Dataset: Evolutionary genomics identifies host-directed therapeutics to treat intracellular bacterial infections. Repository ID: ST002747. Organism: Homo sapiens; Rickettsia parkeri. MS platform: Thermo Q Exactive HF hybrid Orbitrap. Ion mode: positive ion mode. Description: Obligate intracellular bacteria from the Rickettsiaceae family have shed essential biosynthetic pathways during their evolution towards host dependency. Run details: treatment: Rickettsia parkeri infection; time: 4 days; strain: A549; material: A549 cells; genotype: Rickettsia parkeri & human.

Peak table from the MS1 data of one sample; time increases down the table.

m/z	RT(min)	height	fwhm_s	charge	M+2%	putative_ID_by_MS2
99.512	1.01	3.5e7	2	-	-
117.959	1.01	4.5e6	2	-	-
236.071	1.01	4.5e6	1	-	-
111.092	1.01	3.3e6	1	-	-
214.089	1.02	3.9e8	2	1	4
231.116	1.02	4.4e7	2	1	5
97.969	1.02	1.7e7	1	1	-
158.027	1.02	1.6e7	2	1	4
259.147	1.02	1.2e7	1	1	-
143.959	1.02	9.0e6	2	1	40
87.004	1.02	7.8e6	2	-	-
98.014	1.02	7.0e6	2	-	-
140.962	1.02	6.7e6	2	1	7
116.972	1.02	4.1e6	2	-	-
112.967	1.02	3.2e6	2	1	62
286.854	1.02	2.7e6	1	-	-
102.128	1.02	2.2e7	1	-	-
103.956	1.02	1.6e7	1	1	108
75.100	1.02	1.4e7	1	-	-
87.092	1.02	1.1e7	1	-	-
167.154	1.02	8.3e6	2	-	-
223.988	1.02	5.9e6	2	-	-
113.964	1.03	9.7e7	2	1	11
184.540	1.03	8.7e6	2	-	-
131.974	1.03	7.5e6	2	-	-
111.968	1.03	6.4e6	2	-	-
336.802	1.03	5.0e6	2	-	-
264.873	1.03	4.7e6	2	-	-
464.722	1.03	4.7e6	2	1	33
112.018	1.03	4.3e6	1	-	-
110.522	1.03	3.7e6	1	-	-
366.798	1.03	3.5e6	2	-	-
109.022	1.03	3.3e6	12	-	-
144.982	1.04	4.5e8	1	1	45
98.512	1.04	1.8e8	1	1	-
141.959	1.04	1.7e8	2	1	-
287.889	1.04	5.9e7	2	1	10
121.966	1.04	3.7e7	1	-	-
159.969	1.04	3.1e7	2	1	-
328.915	1.04	3.0e7	15	1	18
305.899	1.04	1.7e7	2	1	13
123.964	1.04	1.5e7	1	-	-
154.990	1.04	1.4e7	8	-	-
99.014	1.04	1.1e7	2	-	-
97.514	1.04	1.1e7	1	-	-
139.963	1.04	1.1e7	2	-	-
285.893	1.04	7.9e6	2	-	-
359.818	1.04	7.4e6	2	1	7
318.792	1.04	6.0e6	2	-	-
77.999	1.04	5.6e6	2	-	-
131.962	1.04	5.0e6	2	-	-
142.959	1.04	4.0e6	2	1	-
72.937	1.04	4.0e6	2	-	-
233.915	1.04	3.9e6	1	-	-
286.891	1.04	3.9e6	2	-	-
326.920	1.04	3.8e6	7	-	-
505.749	1.04	3.3e6	1	1	48
364.797	1.04	3.0e6	1	-	-
145.979	1.04	2.9e6	1	-	-
405.824	1.04	2.8e6	4	1	95
172.956	1.04	1.0e7	20	-	-
118.065	1.04	6.3e6	27	-	-
140.996	1.04	5.2e6	19	-	-
318.886	1.04	3.7e6	16	-	-
295.110	1.04	3.4e6	1	-	-
131.930	1.04	2.7e6	3	-	-
184.985	1.05	3.2e7	22	-	-
207.159	1.05	1.6e7	2	1	-	C10H23O4+
186.981	1.05	1.4e7	22	1	14
139.988	1.05	1.1e7	21	-	-
224.186	1.05	5.3e6	2	-	-
211.096	1.05	4.1e6	2	-	-
149.060	1.05	4.1e6	2	-	-
112.112	1.05	3.2e6	2	-	-
163.133	1.06	1.5e7	2	1	-
161.074	1.06	3.7e6	2	-	-
180.159	1.06	2.9e6	2	-	-
190.126	1.06	1.4e8	2	1	4	C9H20NOS+
113.060	1.07	2.9e7	2	1	-	C6H9O2+
236.149	1.07	2.7e7	2	1	-	C10H22NO5+
219.123	1.07	1.9e7	2	1	-	C10H19O5+
228.196	1.07	5.8e6	2	1	-	C13H26NO2+
241.104	1.07	2.8e6	2	-	-
73.065	1.07	3.1e6	3	-	-
141.959	1.08	4.0e7	4	-	-
280.175	1.08	1.6e7	2	1	-	C12H26NO6+
149.117	1.08	1.1e7	2	1	-
102.091	1.08	8.2e6	2	1	-	C5H12NO+
263.149	1.08	6.7e6	2	1	-	C12H23O6+
171.149	1.08	3.4e6	2	1	-
145.133	1.09	4.9e6	2	1	-
183.101	1.09	3.5e6	2	1	-
142.123	1.10	5.1e6	2	1	-
309.227	1.11	4.8e6	2	1	-
326.254	1.11	4.3e6	2	1	-
251.185	1.12	6.7e7	2	1	1
174.149	1.12	5.2e6	3	1	-	C9H20NO2+
110.522	1.12	3.0e6	6	-	-
268.212	1.13	4.3e6	2	1	-
74.096	1.13	4.0e6	5	-	-
